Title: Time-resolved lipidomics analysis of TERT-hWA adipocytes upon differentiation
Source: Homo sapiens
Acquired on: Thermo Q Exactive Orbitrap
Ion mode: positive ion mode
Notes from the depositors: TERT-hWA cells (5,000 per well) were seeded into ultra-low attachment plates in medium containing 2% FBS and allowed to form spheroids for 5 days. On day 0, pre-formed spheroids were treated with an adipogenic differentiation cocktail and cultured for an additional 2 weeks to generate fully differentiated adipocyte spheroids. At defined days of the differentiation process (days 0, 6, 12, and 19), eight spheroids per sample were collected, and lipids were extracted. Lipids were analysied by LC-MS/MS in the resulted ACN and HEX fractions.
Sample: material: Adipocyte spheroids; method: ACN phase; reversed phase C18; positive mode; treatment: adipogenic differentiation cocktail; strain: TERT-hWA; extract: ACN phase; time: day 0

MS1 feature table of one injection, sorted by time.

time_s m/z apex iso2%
729 373.140 4.5e4 -
729 316.248 4.3e4 -
732 796.525 1.5e5 -
732 733.623 1.4e5 -
732 474.489 6.5e4 -
732 864.511 5.5e4 -
732 329.230 3.9e4 -
732 328.248 3.5e4 -
737 718.575 1.6e5 -
737 724.490 9.6e4 -
737 322.295 4.2e4 -
740 641.513 9.8e4 -
740 636.557 8.9e4 -
740 415.186 4.4e4 -
740 283.116 4.0e4 -
740 277.142 3.6e4 -
742 476.906 3.7e4 -
745 772.622 5.6e4 -
745 350.218 5.2e4 -
745 766.576 5.1e4 -
748 796.584 1.7e5 -
748 838.633 1.0e5 -
748 273.139 4.0e4 -
748 390.249 3.7e4 -
751 309.131 4.5e4 -
751 325.200 4.2e4 -
753 399.250 4.3e4 -
756 796.622 9.3e4 -
756 748.614 3.9e4 -
756 408.311 3.9e4 -
756 480.159 3.8e4 -
756 373.070 3.8e4 -
759 772.585 7.2e4 -
759 271.227 3.9e4 -
759 276.879 3.5e4 -
761 536.803 3.5e4 -
764 389.346 3.9e4 -
767 754.577 7.3e4 -
767 346.032 3.8e4 -
769 610.541 7.9e4 -
769 462.147 6.6e4 -
769 328.248 3.5e4 -
772 588.534 1.1e5 -
772 566.552 9.6e4 -
772 381.189 4.1e4 -
775 790.534 1.2e5 -
775 788.541 5.2e4 -
775 716.559 5.0e4 -
775 858.521 4.5e4 -
780 878.587 1.1e5 -
780 290.196 7.7e4 -
780 720.554 7.2e4 -
780 488.504 7.1e4 -
780 407.283 4.6e4 -
780 277.142 3.8e4 -
780 381.341 3.7e4 -
783 788.693 5.1e4 -
785 492.442 5.0e4 -
785 336.238 4.1e4 -
785 355.281 4.0e4 -
785 326.254 3.6e4 -
788 419.352 1.5e5 -
788 943.737 1.1e5 -
788 590.552 7.3e4 -
788 276.879 4.4e4 -
788 283.190 4.2e4 -
788 271.190 3.7e4 -
793 786.254 1.0e5 -
793 708.820 5.2e4 -
793 399.308 4.8e4 -
793 455.314 4.6e4 -
799 799.670 1.2e5 -
799 785.589 4.4e4 -
799 389.346 4.2e4 -
799 400.828 3.7e4 -
804 830.808 4.0e4 -
807 624.641 7.2e4 -
807 777.813 4.7e4 -
807 557.446 4.6e4 -
807 316.176 4.0e4 -
809 652.672 1.4e5 -
809 596.610 1.2e5 -
809 800.674 5.9e4 -
809 283.175 4.0e4 -
809 536.878 3.7e4 -
809 765.578 3.5e4 -
812 635.880 3.9e4 -
815 845.800 4.1e4 -
817 617.512 1.6e5 -
817 612.557 9.0e4 -
817 752.559 6.6e4 -
820 402.825 3.5e4 -
823 252.181 3.5e4 -
826 591.497 8.5e4 -
826 630.805 5.2e4 -
828 802.633 6.0e4 -
828 326.254 3.8e4 -
831 704.559 7.1e4 -
831 330.170 4.6e4 -
831 384.348 4.2e4 -
831 383.169 3.6e4 -
834 273.139 4.8e4 -
834 312.253 4.6e4 -
834 278.132 3.9e4 -
836 342.301 5.2e4 -
836 261.131 4.9e4 -
836 773.654 4.9e4 -
836 400.828 4.3e4 -
839 377.327 4.8e4 -
839 765.579 4.3e4 -
839 495.835 4.1e4 -
839 536.804 4.0e4 -
839 628.194 3.7e4 -
842 468.891 5.1e4 -
842 336.238 4.1e4 -
842 421.889 3.4e4 -
844 276.181 4.6e4 -
844 346.032 4.1e4 -
844 470.813 3.8e4 -
844 276.879 3.7e4 -
847 797.627 8.9e4 -
847 373.140 4.2e4 -
847 344.035 3.6e4 -
847 415.186 3.6e4 -
850 835.667 9.3e4 -
850 792.672 5.8e4 -
850 285.243 3.9e4 -
855 604.791 3.6e4 -
858 309.284 4.5e4 -
858 316.175 4.4e4 -
858 300.254 4.1e4 -
860 1032.774 4.3e4 -
860 468.816 4.1e4 -
863 322.295 3.9e4 -
863 635.880 3.8e4 -
866 748.622 7.9e4 -
866 672.526 4.4e4 -
866 582.863 4.0e4 -
866 406.330 3.3e4 -
868 816.649 6.6e4 -
868 409.272 5.2e4 -
868 702.413 4.3e4 -
868 344.035 3.8e4 -
868 353.194 3.6e4 -
871 399.250 4.6e4 -
874 836.671 4.9e4 -
874 828.704 4.2e4 -
876 286.274 4.5e4 -
876 513.371 4.3e4 -
876 470.246 3.5e4 -
876 703.868 3.4e4 -
879 815.693 1.4e5 -
879 809.652 6.7e4 -
879 327.382 4.1e4 -
879 408.311 3.5e4 -
882 431.238 5.0e4 -
882 352.234 4.8e4 -
882 702.537 4.0e4 -
882 420.969 3.8e4 -
882 373.139 3.7e4 -
884 827.701 8.3e4 -
884 319.285 3.8e4 -
884 344.207 3.6e4 -
890 489.877 3.8e4 -
892 255.121 4.7e4 -
895 427.246 4.7e4 -
895 816.701 4.5e4 -
895 271.227 4.4e4 -
895 377.327 4.2e4 -
895 296.244 4.2e4 -
900 800.306 8.6e4 -
900 801.307 8.2e4 -
900 802.306 6.9e4 -
900 536.804 4.3e4 -
900 480.158 4.3e4 -
900 284.186 4.0e4 -
900 330.264 3.9e4 -
900 285.243 3.8e4 -
903 645.544 7.5e4 -
903 631.555 5.2e4 -
903 351.178 4.2e4 -
903 393.288 3.7e4 -
906 381.341 3.7e4 -
908 368.425 5.1e4 -
908 341.194 3.9e4 -
911 283.176 3.9e4 -
911 373.140 3.7e4 -
914 619.528 8.1e4 -
914 420.260 4.2e4 -
916 670.612 9.3e4 -
916 648.630 7.6e4 -
916 400.903 5.4e4 -
916 320.244 4.5e4 -
919 468.816 4.0e4 -
919 538.801 3.3e4 -
922 312.253 4.9e4 -
922 954.757 4.3e4 -
922 708.820 4.1e4 -
924 278.132 4.7e4 -
924 399.200 4.0e4 -
924 322.296 3.9e4 -
927 359.254 4.0e4 -
927 640.835 3.9e4 -
932 488.956 4.4e4 -
932 277.178 3.9e4 -
935 328.321 4.2e4 -
938 536.804 4.0e4 -
938 672.527 3.7e4 -
941 337.163 3.8e4 -
943 644.596 1.1e5 -
943 563.822 4.1e4 -
943 311.221 3.9e4 -
946 384.348 4.5e4 -
946 845.801 4.3e4 -
949 470.246 4.8e4 -
949 505.364 4.7e4 -
949 272.941 4.3e4 -
951 381.341 4.0e4 -
951 319.285 3.8e4 -
954 268.155 6.3e4 -
954 276.119 4.7e4 -
957 383.169 4.7e4 -
957 277.178 3.9e4 -
959 538.165 4.3e4 -
959 390.249 4.1e4 -
959 489.877 3.6e4 -
962 285.243 4.4e4 -
962 803.545 4.3e4 -
962 562.818 3.9e4 -
962 283.175 3.9e4 -
965 838.686 4.5e4 -
965 321.206 4.0e4 -
965 312.253 3.9e4 -
965 353.157 3.9e4 -
965 427.847 3.9e4 -
967 341.195 4.1e4 -
967 448.351 3.6e4 -
970 271.033 7.1e4 -
970 344.186 4.4e4 -
970 295.943 4.2e4 -
975 337.163 3.9e4 -
978 837.683 8.7e4 -
978 431.238 5.3e4 -
981 421.889 4.6e4 -
981 342.301 4.5e4 -
981 381.341 3.9e4 -
981 285.169 3.7e4 -
983 829.717 6.4e4 -
983 359.254 4.0e4 -
986 328.321 4.1e4 -
986 538.800 3.7e4 -
989 538.165 4.8e4 -
989 601.472 4.3e4 -
989 279.180 4.0e4 -
989 420.260 3.8e4 -
989 336.238 3.6e4 -
991 276.181 5.2e4 -
991 310.201 5.1e4 -
991 305.252 4.5e4 -
991 286.274 3.9e4 -
991 408.333 3.9e4 -
991 350.218 3.6e4 -
994 647.559 6.9e4 -
994 271.227 4.3e4 -
994 480.159 4.2e4 -
997 489.877 4.4e4 -
997 855.830 3.7e4 -
999 399.200 4.2e4 -
999 439.872 4.1e4 -
999 298.246 4.0e4 -
999 665.461 3.8e4 -
999 284.186 3.7e4 -
1002 830.809 5.1e4 -
1002 341.267 4.0e4 -
1005 585.478 3.9e4 -
1010 417.378 4.5e4 -
1010 611.629 4.3e4 -
1010 342.301 4.2e4 -
1010 672.526 4.0e4 -
1015 536.878 4.1e4 -
1018 672.628 1.6e5 -
1018 920.312 1.1e5 79
1018 650.646 1.1e5 -
1018 378.358 4.0e4 -
1021 628.194 4.2e4 -
1023 462.147 6.6e4 -
1023 359.254 4.0e4 -
1023 544.893 3.8e4 -
1026 613.184 4.5e4 -
1026 556.944 3.8e4 -
1026 344.186 3.7e4 -
1026 1042.803 3.4e4 -
1029 1054.298 1.6e5 102
1031 470.813 4.4e4 -
1031 750.560 3.9e4 -
1031 328.321 3.9e4 -
1037 302.233 3.5e4 -
1039 256.155 4.3e4 -
1039 369.297 3.7e4 -
1042 954.756 4.1e4 -
1042 252.181 4.0e4 -
1045 830.808 4.6e4 -
1045 693.837 3.8e4 -
1047 402.825 4.6e4 -
1047 263.082 4.5e4 -
1047 672.778 4.1e4 -
1047 305.173 3.5e4 -
1050 336.238 3.8e4 -
1053 855.829 4.5e4 -
1053 265.105 4.2e4 -
1055 286.274 4.6e4 -
1055 703.867 3.7e4 -
1055 267.269 3.6e4 -
1058 421.889 4.5e4 -
1058 344.207 3.8e4 -
1061 803.544 5.5e4 -
1061 305.252 5.0e4 -
1061 538.164 4.8e4 -
1063 536.803 5.0e4 -
1063 328.248 5.0e4 -
1063 353.194 4.9e4 -
1063 351.178 4.3e4 -
1063 432.919 4.0e4 -
1063 379.253 3.9e4 -
1063 384.347 3.8e4 -
1066 762.821 7.1e4 -
1066 319.284 5.1e4 -
1066 631.810 4.0e4 -
1069 357.204 3.7e4 -
1069 348.202 3.7e4 -
1072 399.178 6.4e4 -
1072 820.779 5.8e4 -
1072 274.189 4.6e4 -
1072 341.267 4.1e4 -
1074 1128.318 1.4e5 99
1074 350.218 4.9e4 -
1074 309.284 4.5e4 -
1077 495.834 4.6e4 -
1077 448.351 4.3e4 -
1077 625.850 4.2e4 -
1077 538.800 4.0e4 -
1077 337.163 4.0e4 -
1079 582.863 3.7e4 -
1082 304.212 5.1e4 -
1082 286.165 4.1e4 -
1085 326.254 5.2e4 -
1085 300.114 5.1e4 -
1087 315.150 4.5e4 -
1087 285.169 4.2e4 -
1087 672.527 4.1e4 -
1087 344.207 3.9e4 -
1090 279.121 4.1e4 -
1090 392.229 3.8e4 -
1093 300.254 5.1e4 -
1093 289.177 3.9e4 -
1098 289.141 5.1e4 -
1098 470.812 4.5e4 -
1098 693.837 4.0e4 -
1098 463.132 3.7e4 -
1101 457.350 4.3e4 -
1101 555.177 4.3e4 -
1104 274.171 6.1e4 -
1104 358.854 5.0e4 -
1106 635.880 5.5e4 -
1106 563.822 4.8e4 -
1106 322.296 4.4e4 -
1106 384.347 4.2e4 -
1106 283.973 4.0e4 -
1109 489.877 3.8e4 -
1109 257.175 3.8e4 -
1114 329.230 5.5e4 -
1114 298.246 4.5e4 -
1114 536.878 4.3e4 -
1114 309.284 4.3e4 -
1114 1042.803 4.3e4 -
1117 974.815 6.4e4 -
1117 263.082 4.5e4 -
1117 348.202 4.2e4 -
1117 544.892 3.8e4 -
1120 694.833 8.8e4 -
1120 321.240 4.6e4 -
1122 273.139 5.2e4 -
1122 504.861 4.9e4 -
1122 321.206 4.5e4 -
1125 421.889 4.5e4 -
1128 319.285 4.5e4 -
1128 318.228 4.3e4 -
1128 750.560 4.0e4 -
1128 560.424 4.0e4 -
1130 845.800 5.0e4 -
1133 352.103 7.2e4 -
1133 439.872 4.3e4 -
1133 368.425 4.2e4 -
1133 665.461 4.0e4 -
1133 563.371 3.8e4 -
1136 954.756 3.7e4 -
1138 375.214 4.0e4 -
1138 330.264 3.8e4 -
1138 697.850 3.8e4 -
1141 309.284 5.0e4 -
